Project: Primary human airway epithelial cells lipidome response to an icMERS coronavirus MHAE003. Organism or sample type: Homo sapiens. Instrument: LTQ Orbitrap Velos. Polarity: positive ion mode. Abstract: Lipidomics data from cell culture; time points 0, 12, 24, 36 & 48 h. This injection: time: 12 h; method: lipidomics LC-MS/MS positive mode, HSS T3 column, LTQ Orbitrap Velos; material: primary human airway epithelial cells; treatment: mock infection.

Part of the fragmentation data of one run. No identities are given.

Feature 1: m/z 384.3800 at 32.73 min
103.0837, 22
117.9799, 5
128.1475, 6
175.1221, 31
252.2994, 5
253.3195, 5
268.3357, 5
272.2838, 4
284.2885, 5
324.3470, 100
325.2009, 14
326.3873, 15
327.3399, 6
328.3870, 13
337.4182, 39
339.4079, 29
342.3766, 7
343.3974, 5
346.7114, 7
357.2987, 4
367.4004, 74
368.3027, 4

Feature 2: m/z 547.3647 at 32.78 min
263.0085, 4
407.6612, 5
433.7134, 13
435.5077, 6
459.7471, 5
460.6925, 4
483.6724, 7
486.7794, 4
488.6587, 8
490.5314, 11
491.5118, 14
501.6941, 7
502.7455, 8
503.7228, 5
511.5126, 11
514.5979, 12
515.7365, 25
516.5574, 4
517.5950, 4
528.7131, 30
529.6331, 100
530.6648, 24

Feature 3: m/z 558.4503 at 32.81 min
440.0659, 5
445.6585, 4
473.5246, 4
482.5750, 4
483.4888, 5
495.4499, 25
497.5511, 8
498.5801, 22
500.5171, 17
501.7215, 9
502.4862, 17
513.5032, 20
514.5246, 6
515.5250, 10
516.6093, 4
522.5404, 19
523.5923, 11
530.4282, 5
539.9028, 37
540.6183, 100
541.5188, 79
549.7173, 9

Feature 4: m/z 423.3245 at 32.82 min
153.1260, 2
163.1240, 2
177.1773, 2
363.4124, 10
365.4435, 5
366.4483, 3
367.3477, 8
375.4208, 9
378.4484, 3
382.3615, 23
387.4564, 7
391.4430, 4
405.4942, 100
406.4487, 6

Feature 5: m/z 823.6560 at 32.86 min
287.1264, 5
423.4329, 100
517.4606, 7
539.3258, 6
638.7737, 7
681.4713, 7
711.7069, 7
725.8527, 7
735.5919, 4
736.7267, 10
749.7537, 4
759.8304, 5
763.7886, 7
764.8110, 18
765.8663, 4
780.7377, 6
787.3397, 6
791.7731, 8
805.7261, 56
806.7738, 16
814.8214, 4
823.6667, 73

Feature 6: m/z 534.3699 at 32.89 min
321.1248, 5
377.1879, 93
433.2499, 100
489.3126, 32

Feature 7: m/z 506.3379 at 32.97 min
223.2473, 4
316.6684, 4
393.4470, 6
405.4801, 4
419.4906, 4
430.8890, 4
432.5323, 8
433.4820, 5
446.5039, 8
447.4975, 6
448.5434, 10
449.9257, 5
460.4829, 6
462.5158, 5
471.5011, 5
474.5289, 7
476.5313, 5
483.8387, 4
488.0211, 17
488.6624, 100
489.6581, 35
497.4041, 6

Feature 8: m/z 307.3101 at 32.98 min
107.0919, 18
125.0741, 40
138.1803, 100
139.1199, 46
156.0987, 26
167.9377, 19
209.0803, 16
249.0919, 42
251.3117, 96
251.9620, 19
291.0284, 19

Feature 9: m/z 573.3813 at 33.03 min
425.8662, 7
459.5614, 5
461.5302, 14
475.5257, 5
500.6745, 5
510.5939, 9
513.6136, 9
514.5596, 8
515.6033, 39
516.5125, 14
517.5151, 13
526.7628, 7
527.7516, 8
528.6810, 6
529.6608, 9
537.5566, 9
538.6606, 7
540.9006, 5
541.6382, 9
554.6432, 40
555.5761, 100
556.5753, 22

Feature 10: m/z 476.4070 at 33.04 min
209.2589, 4
321.3830, 19
363.6516, 4
364.4189, 100
365.3919, 7
416.5102, 2
418.5094, 3
420.4038, 10
458.5626, 26
459.5179, 26

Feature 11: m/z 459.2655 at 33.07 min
403.3792, 100
441.5173, 5

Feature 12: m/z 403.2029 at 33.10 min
291.2227, 3
347.2957, 100
385.4510, 20
386.4507, 2

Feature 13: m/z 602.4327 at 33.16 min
490.5240, 9
503.8154, 13
504.7046, 6
514.7231, 6
515.5425, 100
529.5766, 4
539.7145, 7
540.6926, 6
542.6984, 5
544.7723, 8
545.7273, 11
546.6861, 6
555.6942, 4
557.6270, 12
558.7809, 5
559.6401, 7
566.5859, 6
570.8567, 5
583.6978, 16
584.6623, 82
585.6594, 22
593.6552, 8

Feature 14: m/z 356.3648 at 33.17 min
90.0941, 100
103.1389, 5
118.0517, 5
128.1406, 4
154.1394, 4
205.1428, 5
209.2093, 4
213.0521, 5
227.2788, 4
271.7977, 4
297.3725, 23
313.3308, 3
314.3365, 16
315.2925, 13
320.3556, 16
325.8428, 7

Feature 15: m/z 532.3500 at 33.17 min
265.3130, 5
278.3350, 4
365.7377, 5
420.4568, 7
469.5213, 11
472.5167, 10
474.4719, 16
475.4487, 29
476.4716, 86
485.6837, 5
486.7002, 5
488.6955, 11
489.5707, 8
496.9052, 6
497.6860, 11
500.6118, 5
504.7401, 4
513.6180, 23
514.5764, 100
515.5461, 29
516.8151, 5
523.6133, 6

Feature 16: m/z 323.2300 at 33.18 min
123.1242, 62
147.1834, 14
165.1695, 94
183.1881, 24
197.1265, 36
210.1791, 13
211.2439, 71
239.2811, 56
277.1885, 30
277.9139, 10
279.2329, 39
281.3094, 100
287.3529, 82

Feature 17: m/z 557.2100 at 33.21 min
340.0823, 11
455.4401, 2
497.6017, 3
499.5841, 6
500.4909, 8
501.5276, 6
511.6140, 3
512.6107, 3
520.7295, 3
538.6074, 19
539.7658, 68
540.3978, 100
541.3165, 3

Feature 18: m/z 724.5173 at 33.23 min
196.2347, 4
210.2570, 100
210.9003, 14
599.7830, 9
600.6947, 4
603.8727, 3
625.7648, 28
626.7571, 19
630.7969, 38
661.8920, 3
663.8003, 3
664.9117, 3
665.7400, 4
666.7650, 3
679.8489, 3
681.8060, 7
688.8759, 2
705.7855, 7
706.8119, 21
707.7458, 5

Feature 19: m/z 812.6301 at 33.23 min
110.0213, 3
120.9661, 17
184.0731, 43
207.9978, 100
265.2507, 2
605.5490, 25
627.5325, 11
629.4695, 4

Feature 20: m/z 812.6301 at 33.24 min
184.1415, 7
208.0930, 49
459.4917, 5
515.5236, 100
605.7717, 55
627.7576, 58
628.5281, 5
629.7545, 10
671.6831, 11
689.6134, 5
700.9434, 7
710.6664, 9
714.8906, 30
725.7572, 52
735.6934, 6
752.7969, 5
753.8281, 51
754.9021, 9
769.8359, 9
778.8563, 5
794.7452, 40
795.8071, 11

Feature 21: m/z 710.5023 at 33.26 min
195.0861, 20
196.1643, 100
196.8334, 12
569.6348, 12
611.7347, 2
612.6960, 4
647.7561, 2
649.7341, 3
650.6067, 5
651.5905, 4
652.7329, 7
667.7240, 2
674.7861, 5
691.7500, 7
692.7070, 19
693.7592, 5

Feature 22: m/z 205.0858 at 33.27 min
107.0723, 8
116.1534, 7
123.0141, 7
145.1475, 3
149.1652, 100
150.0359, 14
164.0599, 28
183.9471, 3
188.2110, 9

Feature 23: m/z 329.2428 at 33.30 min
97.1013, 1
98.9841, 1
195.0358, 1
212.2372, 1
273.0676, 1
280.2999, 3
281.3023, 2
298.3105, 25
299.3136, 15
310.3417, 1
329.2428, 100

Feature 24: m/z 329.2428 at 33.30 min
98.1363, 9
135.0771, 21
157.1488, 12
175.2197, 14
177.1971, 10
197.2329, 17
218.1351, 13
231.1365, 19
251.2578, 24
253.1804, 100
267.7025, 14
269.2764, 18
274.3047, 11
284.3525, 11
301.6705, 21
308.2319, 9

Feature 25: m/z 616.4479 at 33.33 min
476.6577, 17
477.7274, 9
503.6554, 56
504.5826, 38
515.5444, 67
516.5948, 29
517.5751, 100
518.6973, 23
529.5934, 45
530.5981, 9
542.5512, 9
553.6738, 14
556.5953, 12
558.6109, 16
559.7552, 9
571.6221, 34
581.0539, 9
585.7929, 8
597.7529, 30
598.7106, 83
599.7195, 38
608.0643, 9

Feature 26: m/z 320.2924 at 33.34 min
121.1446, 20
124.1187, 30
135.1523, 19
147.0163, 21
149.1428, 43
179.1393, 18
183.1264, 21
193.1247, 43
194.2053, 20
203.2030, 28
219.2159, 23
235.2166, 54
236.2758, 17
257.2609, 22
258.2823, 22
260.3221, 66
276.3344, 33
278.2953, 39
279.0555, 37
285.1052, 20
303.3309, 100

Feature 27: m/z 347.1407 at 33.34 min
197.0359, 17
215.0465, 4
291.0778, 100
347.1406, 56

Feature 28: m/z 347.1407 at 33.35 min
205.1981, 3
217.2368, 2
291.1844, 100
291.8789, 12

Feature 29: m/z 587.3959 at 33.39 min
457.5574, 7
465.4826, 7
485.5177, 8
502.3167, 10
513.5490, 9
515.5213, 18
524.6013, 10
527.4451, 19
529.5812, 46
530.6379, 14
531.5418, 30
541.6949, 13
542.6351, 10
543.6432, 6
545.4861, 8
551.6343, 12
552.5139, 9
555.6610, 6
557.2860, 6
568.6365, 26
569.6268, 100
570.6591, 14

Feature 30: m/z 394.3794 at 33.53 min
97.1265, 14
109.1031, 33
127.1431, 9
137.1221, 31
139.1292, 10
151.1466, 100
153.1950, 9
177.2272, 10
191.2003, 28
207.2143, 15
209.2321, 8
211.2624, 7
233.2668, 29
275.3459, 19
279.3375, 8
281.3444, 8
307.3503, 10
335.3770, 24
337.3841, 22
339.3364, 33
378.4300, 23

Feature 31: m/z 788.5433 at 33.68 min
184.0872, 22
603.7217, 100
604.5519, 3
634.6487, 3
674.6891, 3
675.8414, 3
703.2708, 3
752.7571, 9
753.7606, 2
754.7405, 23
770.6991, 79
771.8062, 5

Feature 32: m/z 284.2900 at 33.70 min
125.1525, 11
129.1159, 5
138.0858, 8
165.1697, 12
170.2221, 12
173.2149, 5
177.1580, 8
200.1862, 23
202.1738, 33
209.2433, 16
210.1227, 11
223.2158, 14
227.1875, 9
228.1724, 17
228.8048, 6
238.0668, 7
239.2575, 27
241.0476, 6
242.2714, 7
267.2760, 100
268.2836, 13

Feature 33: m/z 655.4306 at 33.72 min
415.4862, 8
427.4269, 8
520.7222, 7
542.4691, 7
543.5208, 7
567.5833, 7
570.4980, 8
579.5338, 7
581.6437, 6
591.6687, 6
592.6301, 11
595.6339, 18
596.6909, 19
597.6553, 15
599.6273, 21
609.5673, 7
610.6312, 12
619.8239, 8
620.6125, 6
623.7696, 7
637.4858, 100
638.6259, 50

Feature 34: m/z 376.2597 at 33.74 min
149.0208, 5
222.2553, 57
235.2470, 5
291.2785, 8
292.2356, 8
293.2621, 40
302.3660, 17
320.3433, 100
321.1423, 7
331.3648, 6
347.3513, 6
358.3863, 75
359.3637, 24

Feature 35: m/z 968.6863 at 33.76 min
227.2884, 100
227.9164, 10
359.3904, 3
531.5604, 3
594.4237, 14
950.6633, 2
951.8853, 18

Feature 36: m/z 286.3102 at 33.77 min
85.0995, 2
109.1149, 8
139.9811, 7
155.2041, 2
158.1510, 8
164.1863, 2
177.2206, 24
183.0291, 4
201.1875, 7
203.7576, 5
223.1721, 11
226.2367, 29
228.1458, 6
243.2364, 14
250.1645, 16
255.0295, 4
269.2463, 100
279.8977, 4

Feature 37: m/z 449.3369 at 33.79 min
109.1269, 58
123.0354, 55
191.1335, 26
225.2043, 17
283.3154, 18
325.3888, 25
337.3605, 28
349.6590, 28
365.3188, 17
377.4038, 22
390.3180, 17
403.6858, 100
419.6668, 98
432.4422, 74
433.3183, 18

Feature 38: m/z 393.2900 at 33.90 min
123.1593, 5
136.1755, 6
149.0918, 36
150.0796, 24
151.0977, 24
167.1353, 4
168.1435, 5
169.1344, 5
183.2294, 3
207.2565, 3
261.2238, 4
262.2332, 7
263.2187, 11
279.1676, 8
280.2831, 35
281.2809, 40
308.3628, 4
333.3966, 8
336.3945, 3
337.3981, 5
375.4644, 100
376.3954, 58

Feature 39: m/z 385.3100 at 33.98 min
189.1928, 10
217.2132, 100
217.9327, 13
329.3314, 13

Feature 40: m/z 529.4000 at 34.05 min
398.6529, 6
399.4732, 4
402.7304, 4
411.7011, 4
412.6713, 4
413.4518, 5
417.4712, 5
441.6566, 4
444.5027, 5
445.5324, 4
455.4221, 7
466.7321, 8
469.2091, 7
471.4455, 16
473.4835, 100
483.5461, 7
484.4699, 8
493.7066, 7
497.6707, 7
510.8149, 13
511.6030, 88
512.6254, 34

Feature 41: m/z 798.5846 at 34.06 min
97.1007, 4
106.9194, 6
128.8696, 4
129.0521, 4
174.8634, 4
184.0731, 100
207.9968, 15
213.1135, 5
221.8640, 5
246.0049, 4
292.3014, 4
329.2976, 4
365.4404, 4
404.0768, 4
577.5164, 4
579.0970, 4
613.4824, 13
615.5054, 5
657.5107, 5
759.5164, 5

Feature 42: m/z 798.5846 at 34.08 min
184.2364, 6
409.4571, 26
532.4680, 6
613.6351, 21
615.8256, 8
650.7590, 12
657.8326, 21
669.3826, 7
686.7317, 10
700.9878, 6
711.7817, 8
712.8209, 8
713.6578, 6
738.8557, 11
739.7136, 35
740.7297, 9
742.9238, 11
754.9982, 10
762.8164, 19
764.7355, 11
780.7803, 100
781.8083, 20

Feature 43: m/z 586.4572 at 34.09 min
342.2470, 7
473.5265, 5
474.4828, 7
499.6084, 11
501.5883, 11
512.6121, 7
523.4745, 16
525.1953, 6
526.3601, 12
527.3448, 8
528.7136, 9
529.5815, 8
530.4238, 29
541.6163, 12
542.7269, 7
544.5785, 6
550.6758, 10
551.6462, 7
554.5678, 8
558.4235, 6
568.5252, 100
569.5649, 32

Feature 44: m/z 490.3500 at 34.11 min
273.2304, 19
305.3488, 4
329.2867, 5
391.3871, 7
431.6620, 3
434.5179, 4
455.4651, 9
460.6595, 3
471.7230, 9
472.7279, 26
473.5166, 100
474.1257, 4

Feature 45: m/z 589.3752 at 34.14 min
90.0682, 10
107.0062, 12
272.2693, 11
277.0694, 12
383.2390, 12
384.9536, 13
399.2938, 12
526.3994, 45
530.4299, 100

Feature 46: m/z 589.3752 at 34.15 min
459.4247, 9
476.7262, 13
477.5350, 35
489.5996, 7
499.7917, 7
504.5057, 10
515.6613, 13
526.6441, 26
529.6254, 39
530.5746, 41
531.6489, 26
532.8308, 8
533.5903, 16
543.7149, 6
544.6796, 22
553.6306, 13
554.6311, 6
557.7444, 14
570.6837, 27
571.6100, 100
572.6969, 7
574.6494, 7

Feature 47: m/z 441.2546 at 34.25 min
275.3082, 3
311.3320, 2
315.2916, 7
327.4000, 6
329.3307, 5
355.3353, 3
367.3798, 4
384.3724, 2
385.4006, 100
395.4164, 25
396.3947, 3
423.5091, 21

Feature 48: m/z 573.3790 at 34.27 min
497.4575, 2
515.5430, 6
516.5587, 3
517.5127, 9
528.1670, 3
530.4476, 3
531.5030, 9
554.7035, 12
555.6014, 100
556.6489, 4

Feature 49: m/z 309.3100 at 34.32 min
111.0463, 12
121.1522, 5
123.0980, 100
137.0499, 21
139.0716, 8
140.0359, 7
163.0876, 4
175.1711, 4
235.2598, 27
249.2518, 9
251.2856, 23
254.2391, 25

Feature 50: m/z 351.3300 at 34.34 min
97.1236, 29
109.1488, 49
141.1369, 31
151.1426, 79
165.1901, 76
169.1426, 29
183.2285, 36
193.2315, 71
197.2157, 48
207.2197, 77
211.2118, 45
221.2820, 55
225.2258, 70
239.2904, 75
249.3031, 73
253.2662, 66
267.3235, 100
281.3276, 79
293.3436, 62
295.3574, 96
320.3853, 50
334.3883, 28

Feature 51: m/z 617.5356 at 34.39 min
95.0854, 4
106.9377, 3
123.1170, 4
140.1435, 8
287.2018, 3
328.1114, 3
363.1699, 6
379.8636, 3
397.3907, 3
480.3931, 3
524.0289, 3
530.4311, 100
613.4221, 3

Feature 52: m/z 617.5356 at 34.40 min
419.5085, 4
475.4317, 19
487.5755, 3
504.9895, 3
505.7141, 7
530.0316, 8
530.6743, 100
531.7147, 10
532.8256, 3
541.7960, 5
543.1773, 3
555.6951, 3
557.0883, 3
557.7372, 8
559.6555, 9
560.9351, 6
561.7120, 8
572.6456, 5
573.7921, 3
581.7480, 6
599.6151, 75
600.7074, 18

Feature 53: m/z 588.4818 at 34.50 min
298.9418, 5
475.4959, 7
476.6933, 9
486.5457, 5
503.5211, 9
504.6049, 7
516.6675, 6
525.3457, 8
528.4285, 17
529.5933, 8
530.7458, 24
531.9686, 8
542.8876, 10
543.5804, 100
544.3098, 8
552.5142, 5
553.5755, 8
556.7903, 6
558.6977, 6
569.6921, 6
570.6607, 71
571.6962, 16

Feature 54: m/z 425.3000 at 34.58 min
99.1381, 24
100.1325, 6
140.1384, 17
141.1006, 11
155.1609, 13
156.1965, 7
219.2254, 10
233.2561, 8
257.2789, 2
267.2881, 5
285.3585, 4
301.2558, 3
313.3017, 8
341.4165, 23
367.1201, 3
368.3070, 5
369.3827, 100
370.2814, 3
397.4290, 5

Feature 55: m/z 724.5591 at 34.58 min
95.0854, 2
100.0163, 2
116.9679, 4
119.9106, 2
124.0401, 2
133.0856, 3
134.8912, 2
164.0069, 2
173.0263, 2
184.0735, 15
195.0357, 18
199.1691, 3
210.8449, 3
227.2009, 3
312.7148, 2
316.3813, 2
395.0000, 2
518.4026, 13
604.5300, 5
626.5058, 3
630.5284, 100
672.0882, 3

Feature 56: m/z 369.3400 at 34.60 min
95.0856, 4
97.1013, 2
109.1013, 4
111.1169, 2
121.0285, 8
123.1164, 2
149.0596, 100
243.1737, 8
245.1526, 2
267.2856, 2
310.3129, 3
311.3161, 3
313.1797, 7
324.3259, 29
326.3408, 3
327.0783, 5
350.3424, 5
351.3438, 16

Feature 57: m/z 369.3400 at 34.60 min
85.1034, 72
149.1178, 28
243.2325, 100
243.9953, 5
247.2222, 2
256.2764, 3
268.1354, 3
285.9906, 3
298.3419, 3
313.3122, 28
323.3954, 2
326.7191, 3
352.4313, 8

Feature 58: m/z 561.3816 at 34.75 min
307.3445, 4
335.3941, 5
435.2722, 5
461.6649, 3
475.5367, 5
485.5287, 4
487.5670, 7
497.6592, 5
498.6627, 6
501.0616, 5
501.7553, 15
502.9007, 6
504.5242, 4
505.4771, 16
516.5468, 30
517.5876, 5
525.6454, 11
526.5936, 5
529.5566, 5
542.6811, 32
543.6668, 100
544.6625, 13

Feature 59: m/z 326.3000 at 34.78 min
125.1558, 64
132.1624, 22
137.1695, 100
153.1775, 82
163.1911, 26
229.0910, 26
250.1937, 42
265.7849, 27
285.1303, 42
285.8526, 16
297.3301, 19
309.3654, 30

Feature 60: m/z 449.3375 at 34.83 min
109.1337, 19
123.0950, 32
137.1420, 17
151.1665, 25
225.2829, 14
285.3280, 17
305.3374, 18
323.3776, 17
361.4413, 13
362.4273, 12
363.4042, 14
364.4235, 15
376.3889, 13
392.3723, 25
393.4756, 100
403.4568, 37
405.4797, 14
421.5144, 36
430.9168, 59
432.4970, 41
433.2158, 12
441.0495, 12

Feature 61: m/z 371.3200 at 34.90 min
111.1004, 5
129.1738, 19
147.1494, 23
203.2616, 3
241.2494, 28
259.2653, 100
311.3397, 2
315.3692, 4
329.3555, 33
352.7068, 6
354.3648, 5
355.2605, 2

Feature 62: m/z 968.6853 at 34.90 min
111.0441, 3
171.1378, 14
227.2003, 100
283.2631, 15

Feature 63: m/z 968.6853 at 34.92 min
227.2436, 100
228.0358, 4
359.3781, 2
883.7308, 3
950.0056, 2
950.9850, 7
951.9014, 13
